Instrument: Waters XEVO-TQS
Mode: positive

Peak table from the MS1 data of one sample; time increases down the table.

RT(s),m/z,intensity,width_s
399,656.402,6.8e7,18
399,473.172,6.5e7,10
399,473.108,6.3e7,10
399,473.428,6.2e7,8
399,473.236,6.1e7,10
399,473.300,6.1e7,10
399,473.364,5.8e7,10
399,472.980,5.5e7,10
399,473.044,5.5e7,10
399,656.082,5.5e7,12
399,655.890,5.4e7,12
399,655.954,5.3e7,18
399,656.146,5.1e7,20
399,656.210,5.1e7,20
399,472.916,4.9e7,8
399,473.492,4.6e7,8
399,472.852,4.6e7,8
399,363.432,4.6e7,16
399,473.556,4.2e7,10
399,363.496,3.7e7,8
399,473.620,3.5e7,10
399,363.880,3.0e7,12
399,364.072,2.6e7,12
399,363.688,2.5e7,14
399,364.136,2.3e7,14
399,271.933,1.5e7,12
401,182.030,4.5e7,31
401,182.222,4.4e7,33
401,182.158,4.3e7,31
401,182.414,4.0e7,31
401,181.966,3.9e7,31
401,278.849,3.7e7,31
401,279.105,3.6e7,31
401,279.041,3.6e7,31
401,279.169,3.4e7,31
401,181.774,3.3e7,31
401,181.710,3.1e7,31
401,279.361,3.0e7,31
401,278.657,2.7e7,29
401,181.646,2.4e7,31
401,279.425,2.3e7,29
401,99.804,1.9e7,12
401,182.606,1.9e7,18
403,68.551,2.1e7,16
405,461.071,7.6e7,12
405,461.007,7.6e7,12
405,461.135,7.5e7,12
405,461.327,7.3e7,12
405,461.263,7.1e7,12
405,461.199,6.8e7,10
405,461.391,6.8e7,10
405,460.943,6.4e7,12
405,460.815,6.2e7,12
405,460.879,6.0e7,12
405,461.455,5.8e7,10
405,461.520,5.1e7,10
407,460.751,4.9e7,12
407,460.687,4.8e7,12
409,349.602,1.9e7,16
409,100.124,1.9e7,24
411,251.955,4.3e7,10
411,252.147,4.2e7,10
411,279.297,3.1e7,31
411,253.748,2.5e7,12
411,253.940,2.5e7,12
411,278.593,2.4e7,29
413,350.690,9.6e7,31
413,351.202,8.4e7,29
413,351.010,8.3e7,29
413,351.138,8.0e7,31
413,350.818,8.0e7,29
413,350.946,8.0e7,29
413,350.882,7.9e7,31
413,349.666,7.8e7,31
413,351.395,7.7e7,31
413,459.983,5.1e7,8
413,459.919,5.0e7,10
413,460.111,4.9e7,8
413,251.891,4.8e7,10
413,460.303,4.8e7,10
413,251.763,4.7e7,10
413,252.083,4.6e7,10
413,460.175,4.6e7,10
413,252.019,4.6e7,10
413,251.827,4.6e7,10
413,251.699,4.3e7,12
413,251.571,3.8e7,10
415,351.266,8.8e7,29
415,350.754,8.0e7,31
415,351.074,7.7e7,29
415,351.330,7.4e7,31
415,351.458,7.0e7,31
421,630.346,9.4e7,10
421,630.474,8.8e7,10
425,460.623,6.0e7,8
427,459.855,9.7e7,20
427,460.367,9.7e7,10
427,460.111,9.6e7,10
427,460.047,9.3e7,22
427,460.239,9.1e7,10
427,460.431,9.0e7,10
427,460.175,9.0e7,10
427,460.303,8.9e7,10
427,459.983,8.8e7,10
427,460.495,8.4e7,10
427,460.559,7.0e7,8
427,147.322,4.5e7,8
429,459.791,1.0e8,22
429,459.919,8.8e7,10
429,424.129,7.5e7,59
429,424.193,6.9e7,8
431,424.001,8.4e7,49
431,423.937,7.8e7,57
431,423.873,7.7e7,57
431,424.065,7.6e7,10
431,423.809,7.4e7,55
431,423.617,6.2e7,65
433,746.285,7.6e7,12
433,746.349,7.4e7,12
433,746.541,7.4e7,12
433,746.477,7.2e7,12
433,746.221,7.0e7,12
435,702.368,1.1e8,12
435,702.304,1.1e8,12
435,658.067,1.1e8,12
435,702.432,1.1e8,12
435,702.496,1.1e8,12
435,363.368,1.0e8,31
435,658.707,1.0e8,12
435,702.176,1.0e8,12
435,702.624,9.9e7,12
435,702.560,9.9e7,12
435,702.240,9.6e7,12
435,702.112,9.3e7,12
435,658.003,9.2e7,12
435,702.048,8.9e7,12
435,658.771,8.6e7,12
435,702.688,8.5e7,12
435,363.432,8.2e7,12
435,702.752,7.1e7,8
437,614.853,9.4e7,12
437,657.939,8.0e7,12
437,658.835,7.6e7,12
439,526.823,1.1e8,8
439,526.887,9.9e7,8
439,525.863,9.6e7,8
439,527.208,9.1e7,8
439,527.144,8.7e7,8
439,278.785,5.3e7,22
439,278.721,4.6e7,22
439,279.233,4.5e7,24
441,482.776,9.9e7,10
441,421.952,7.9e7,55
441,421.888,7.4e7,61
441,804.798,7.1e7,10
441,760.881,6.5e7,10
441,761.137,6.2e7,10
441,805.182,6.0e7,10
441,761.522,5.5e7,10
444,421.376,1.1e8,10
444,421.632,1.1e8,27
444,421.696,1.0e8,43
444,421.312,9.7e7,10
444,421.760,8.5e7,53
444,760.753,8.2e7,12
444,421.824,8.0e7,55
444,422.016,7.9e7,55
444,717.220,7.9e7,10
444,716.900,7.5e7,10
444,422.144,7.5e7,43
444,717.028,7.3e7,10
444,760.817,7.1e7,10
444,422.080,7.1e7,55
444,761.265,6.5e7,12
444,805.374,6.5e7,10
444,805.118,6.4e7,10
444,423.745,6.4e7,65
444,717.541,6.2e7,10
444,761.393,6.2e7,8
444,760.945,6.1e7,10
444,423.681,6.0e7,65
444,761.329,6.0e7,8
444,761.073,5.8e7,10
444,424.193,5.2e7,45
446,672.791,1.1e8,14
446,671.959,9.9e7,14
446,672.919,9.6e7,12
446,672.855,9.5e7,10
446,716.772,9.4e7,12
446,716.964,8.7e7,10
446,717.156,8.7e7,10
446,716.836,8.6e7,10
446,673.303,8.5e7,10
446,673.175,8.4e7,10
446,673.047,8.2e7,10
446,673.111,8.1e7,10
446,672.983,8.0e7,10
446,673.239,8.0e7,10
446,717.285,7.9e7,10
446,673.367,7.7e7,10
